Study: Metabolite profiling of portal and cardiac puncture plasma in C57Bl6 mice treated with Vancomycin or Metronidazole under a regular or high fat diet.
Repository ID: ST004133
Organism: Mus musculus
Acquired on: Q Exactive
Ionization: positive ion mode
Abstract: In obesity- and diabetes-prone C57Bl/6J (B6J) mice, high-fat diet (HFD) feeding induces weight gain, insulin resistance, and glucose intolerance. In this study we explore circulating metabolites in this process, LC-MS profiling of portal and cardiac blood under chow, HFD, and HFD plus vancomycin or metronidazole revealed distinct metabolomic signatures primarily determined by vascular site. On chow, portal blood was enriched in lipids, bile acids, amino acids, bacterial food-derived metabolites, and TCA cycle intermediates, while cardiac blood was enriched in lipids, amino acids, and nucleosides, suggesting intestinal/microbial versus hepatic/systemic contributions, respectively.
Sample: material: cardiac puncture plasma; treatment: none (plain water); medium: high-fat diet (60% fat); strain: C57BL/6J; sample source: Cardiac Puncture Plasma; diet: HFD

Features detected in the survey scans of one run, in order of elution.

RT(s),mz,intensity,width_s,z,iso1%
116,402.085,2.1e6,2,1,17
116,253.118,1.6e6,2,1,14
116,389.151,1.5e6,2,1,17
116,755.553,1.4e6,2,1,42
116,234.132,1.3e6,2,-,-
116,784.658,1.1e6,2,1,40
116,139.074,1.0e6,3,-,-
116,559.170,1.0e6,2,1,35
116,198.075,8.2e5,2,-,-
116,211.168,7.9e5,2,-,-
116,280.173,7.1e5,2,-,-
116,256.225,6.2e5,2,-,-
116,782.643,6.2e5,2,1,42
116,396.329,6.1e5,2,-,-
116,242.145,5.4e5,2,-,-
116,756.628,5.4e5,2,1,74
116,193.158,5.4e5,2,-,-
116,167.106,5.0e5,7,-,-
116,352.303,4.9e5,1,-,-
116,738.527,4.5e5,2,1,69
116,198.111,4.5e5,2,-,-
116,540.231,4.2e5,2,-,-
116,496.418,4.1e5,2,-,-
116,349.292,4.0e5,2,-,-
116,205.106,3.7e5,2,-,-
116,346.146,3.7e5,2,-,-
116,462.264,3.7e5,2,-,-
116,670.541,3.6e5,2,-,-
116,734.571,3.5e5,1,-,-
116,363.308,3.2e5,3,-,-
116,358.109,3.1e5,2,-,-
116,716.560,2.9e5,1,-,-
116,285.129,2.8e5,2,-,-
116,382.313,2.8e5,2,-,-
116,133.100,2.7e5,7,-,-
116,640.530,2.6e5,2,-,-
116,684.556,2.6e5,2,-,-
116,405.126,2.5e5,2,-,-
116,178.085,2.4e5,2,-,-
116,212.163,2.3e5,2,-,-
116,107.085,2.2e5,4,-,-
116,183.077,1.9e5,1,-,-
116,278.158,1.8e5,4,-,-
116,377.131,1.8e5,2,-,-
116,480.275,2.5e6,2,1,32
116,243.121,1.7e6,5,1,16
116,76.272,1.6e6,2,-,-
116,244.189,1.6e6,3,1,18
116,700.566,1.5e6,2,1,55
116,263.147,1.4e6,3,1,10
116,410.344,1.0e6,2,-,-
116,76.271,9.6e5,2,-,-
116,361.136,8.9e5,3,1,31
116,343.185,8.8e5,2,-,-
116,167.069,8.7e5,5,-,-
116,424.360,7.1e5,2,-,-
116,438.376,6.8e5,2,-,-
116,76.384,5.1e5,2,-,-
116,377.168,5.1e5,2,-,-
116,612.499,4.8e5,2,-,-
116,345.142,4.5e5,2,-,-
116,154.085,4.5e5,3,-,-
116,306.188,4.4e5,2,-,-
116,344.093,4.3e5,2,-,-
116,554.458,4.1e5,2,-,-
116,302.230,4.0e5,2,-,-
116,440.355,3.8e5,2,-,-
116,442.056,3.7e5,8,-,-
116,261.131,3.6e5,4,-,-
116,482.402,3.5e5,2,-,-
116,363.152,3.3e5,2,-,-
116,718.575,3.0e5,1,-,-
116,216.158,3.0e5,2,-,-
116,338.287,2.9e5,2,-,-
116,656.526,2.9e5,2,-,-
116,190.143,2.6e5,3,-,-
116,150.090,2.4e5,2,-,-
116,682.555,2.3e5,2,-,-
116,200.200,2.2e5,2,-,-
116,313.116,2.2e5,3,-,-
116,175.086,2.1e5,2,-,-
116,198.148,1.9e5,2,-,-
116,436.230,1.9e5,1,-,-
116,171.064,1.9e5,22,-,-
116,696.137,1.7e5,3,-,-
116,163.132,1.9e6,4,1,12
116,258.058,1.7e6,3,-,-
116,668.453,1.2e6,2,1,43
116,342.064,7.9e5,2,-,-
116,173.116,7.6e5,9,-,-
116,242.210,7.5e5,2,-,-
116,394.219,5.1e5,2,-,-
116,212.090,4.7e5,4,-,-
116,370.059,4.5e5,2,-,-
116,300.287,4.3e5,2,-,-
116,454.371,4.1e5,2,-,-
116,288.215,3.3e5,3,-,-
116,115.075,3.2e5,2,-,-
116,468.386,3.1e5,2,-,-
116,598.485,3.1e5,2,-,-
